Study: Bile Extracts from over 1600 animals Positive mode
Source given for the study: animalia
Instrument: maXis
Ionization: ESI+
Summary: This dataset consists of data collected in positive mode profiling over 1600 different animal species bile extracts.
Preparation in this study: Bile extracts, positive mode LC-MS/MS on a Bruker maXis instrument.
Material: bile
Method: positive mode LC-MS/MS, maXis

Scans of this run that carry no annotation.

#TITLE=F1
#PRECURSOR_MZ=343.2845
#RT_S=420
Ion m/z|I(rel)
95.0862|3
109.1113|2
125.0011|4
184.0265|3
184.0742|100
185.0730|6
257.2708|4
264.2655|61
265.2679|12

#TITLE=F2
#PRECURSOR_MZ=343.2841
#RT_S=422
Ion m/z|I(rel)
109.1027|3
125.0028|14
166.0689|3
184.0737|100
185.0730|8
186.0830|2
254.0993|2
256.2615|5
264.2690|58
265.2740|10

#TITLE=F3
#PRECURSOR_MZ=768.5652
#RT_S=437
Ion m/z|I(rel)
184.0725|100
185.0860|6
186.0760|5
341.2992|18
342.2998|7
543.4955|6
625.5187|5
627.5264|16
628.5377|11
666.4800|5

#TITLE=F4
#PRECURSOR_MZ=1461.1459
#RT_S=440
Ion m/z|I(rel)
184.0717|100
703.5894|11
705.5602|10
725.4481|9
725.4840|12
725.5459|16
726.5305|12
726.5610|12
780.5515|9
804.5493|9

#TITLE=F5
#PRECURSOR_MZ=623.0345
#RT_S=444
Ion m/z|I(rel)
351.9591|21
393.9698|38
415.9751|19
455.9883|28
475.9991|36
477.9901|47
540.0054|100
541.0116|17
558.0178|34
623.0307|100

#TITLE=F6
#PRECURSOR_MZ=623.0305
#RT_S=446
Ion m/z|I(rel)
331.9506|12
393.9648|21
413.9799|20
415.9718|18
455.9810|20
475.9888|19
477.9904|56
540.0038|100
558.0198|30
623.0330|96

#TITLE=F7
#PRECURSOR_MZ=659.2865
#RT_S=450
Ion m/z|I(rel)
154.1207|4
175.1539|3
184.0676|4
339.2750|4
391.1366|4
528.1986|3
608.3360|4
642.3794|3
656.5676|4
659.2888|100

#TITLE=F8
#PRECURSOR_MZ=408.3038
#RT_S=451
Ion m/z|I(rel)
150.0853|9
154.9964|8
164.1083|9
184.0715|100
185.0776|18
206.1478|8
250.1770|25
251.1816|9
264.2641|48
266.1798|10

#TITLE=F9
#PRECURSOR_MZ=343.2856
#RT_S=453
Ion m/z|I(rel)
125.0001|15
184.0730|100
185.0700|4
195.1241|4
264.2656|42
265.2514|7

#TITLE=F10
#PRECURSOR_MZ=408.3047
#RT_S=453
Ion m/z|I(rel)
150.0621|7
164.1013|14
178.1217|8
184.0728|100
192.1207|8
206.1398|9
250.1791|28
264.2608|39
266.1747|13
343.1805|11

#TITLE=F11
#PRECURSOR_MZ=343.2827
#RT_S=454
Ion m/z|I(rel)
124.9896|9
151.1507|5
179.0897|5
184.0734|100
185.0577|8
186.0762|6
264.2707|64
265.2720|20
266.2792|5

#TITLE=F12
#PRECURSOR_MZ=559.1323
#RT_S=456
Ion m/z|I(rel)
223.0649|4
224.0710|3
225.0453|4
226.0412|4
285.0172|3
299.0602|7
300.0616|4
301.0628|6
356.0783|4
559.1321|100

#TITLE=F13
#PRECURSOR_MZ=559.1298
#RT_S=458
Ion m/z|I(rel)
184.0711|15
225.0636|7
226.0549|8
227.0004|6
289.0085|6
301.0525|7
344.0744|5
356.0765|5
357.0843|8
559.1357|100

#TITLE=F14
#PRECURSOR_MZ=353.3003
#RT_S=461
Ion m/z|I(rel)
124.9997|5
184.0731|100
185.0770|8
186.0777|3
256.2674|2
264.2154|4
264.2671|38
265.2711|11

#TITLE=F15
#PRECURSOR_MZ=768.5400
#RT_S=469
Ion m/z|I(rel)
164.0091|6
184.0736|100
185.0555|4
186.0772|5
330.2788|6
341.3031|14
603.5349|4
625.4998|6
627.5320|19
628.5445|8

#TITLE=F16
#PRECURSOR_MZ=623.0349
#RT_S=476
Ion m/z|I(rel)
331.9562|17
393.9678|21
413.9736|15
415.9732|16
455.9864|25
475.9952|19
477.9883|37
540.0054|100
558.0132|34
623.0314|82

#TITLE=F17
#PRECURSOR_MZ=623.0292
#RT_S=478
Ion m/z|I(rel)
331.9541|14
393.9709|22
413.9766|18
415.9680|19
455.9848|23
475.9877|20
477.9848|35
540.0035|97
558.0134|32
623.0324|100

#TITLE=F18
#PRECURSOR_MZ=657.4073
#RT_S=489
Ion m/z|I(rel)
133.0863|5
134.9966|6
422.2490|5
555.3070|22
615.3657|25
616.2324|5
616.3476|14
657.4125|100

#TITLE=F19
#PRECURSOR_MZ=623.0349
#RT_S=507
Ion m/z|I(rel)
331.9542|14
351.9590|18
393.9662|25
455.9861|29
475.9917|26
477.9861|46
540.0075|96
541.0110|14
558.0135|31
623.0347|100

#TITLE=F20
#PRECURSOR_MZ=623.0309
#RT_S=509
Ion m/z|I(rel)
331.9481|13
393.9744|27
413.9740|21
455.9868|25
475.9937|25
477.9901|35
540.0035|100
541.0042|19
558.0126|32
623.0313|91

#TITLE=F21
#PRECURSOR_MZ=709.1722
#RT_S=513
Ion m/z|I(rel)
124.9990|6
184.0719|100
185.0776|21
186.0843|6
282.2815|11
283.2798|5
311.2756|4
707.0410|7
707.1678|86
709.1721|43

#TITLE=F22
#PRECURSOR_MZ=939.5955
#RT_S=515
Ion m/z|I(rel)
184.0764|3
305.9828|8
306.9734|3
307.9864|3
416.1788|2
623.5023|3
662.4401|2
937.5900|3
937.6664|2
939.5970|100

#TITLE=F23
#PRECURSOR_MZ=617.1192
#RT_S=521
Ion m/z|I(rel)
135.0083|3
161.1277|3
223.0642|7
225.0364|5
285.0051|3
300.0607|5
301.0670|4
302.0672|3
540.0012|4
617.1181|100

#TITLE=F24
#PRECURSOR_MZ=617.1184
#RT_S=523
Ion m/z|I(rel)
223.0585|5
224.0672|8
225.0611|4
264.2501|5
285.0132|5
301.0583|5
358.0596|4
477.9937|6
615.5073|9
617.1182|100

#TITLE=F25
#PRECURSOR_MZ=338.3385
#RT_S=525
Ion m/z|I(rel)
97.0655|76
100.0786|79
102.0945|48
114.0905|36
116.1104|50
123.1178|37
134.9985|62
135.1159|43
149.1328|100
184.8925|60

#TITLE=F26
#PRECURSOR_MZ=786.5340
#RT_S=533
Ion m/z|I(rel)
148.0069|7
184.0741|100
185.0773|6
486.2634|12
487.2545|3
731.5037|2
783.0892|3
783.1875|30
784.0734|3
784.1889|20

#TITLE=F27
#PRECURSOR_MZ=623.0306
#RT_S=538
Ion m/z|I(rel)
331.9497|21
393.9657|30
413.9790|23
455.9834|18
475.9868|22
477.9882|48
540.0096|100
541.0104|17
558.0162|44
623.0294|76

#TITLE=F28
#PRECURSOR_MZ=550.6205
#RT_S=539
Ion m/z|I(rel)
176.0660|5
184.8878|10
284.8166|5
296.3034|10
296.3317|12
298.3536|6
550.6202|100

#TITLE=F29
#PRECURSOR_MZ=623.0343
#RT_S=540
Ion m/z|I(rel)
351.9579|19
393.9667|32
415.9768|16
455.9900|24
475.9969|24
477.9867|44
540.0046|100
541.0168|16
558.0125|26
623.0330|100

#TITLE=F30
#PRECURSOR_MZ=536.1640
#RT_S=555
Ion m/z|I(rel)
149.0445|14
167.0549|36
225.0410|11
239.0945|10
281.0500|10
299.0604|100
300.0613|31
301.0561|12
344.9711|20
415.0365|11
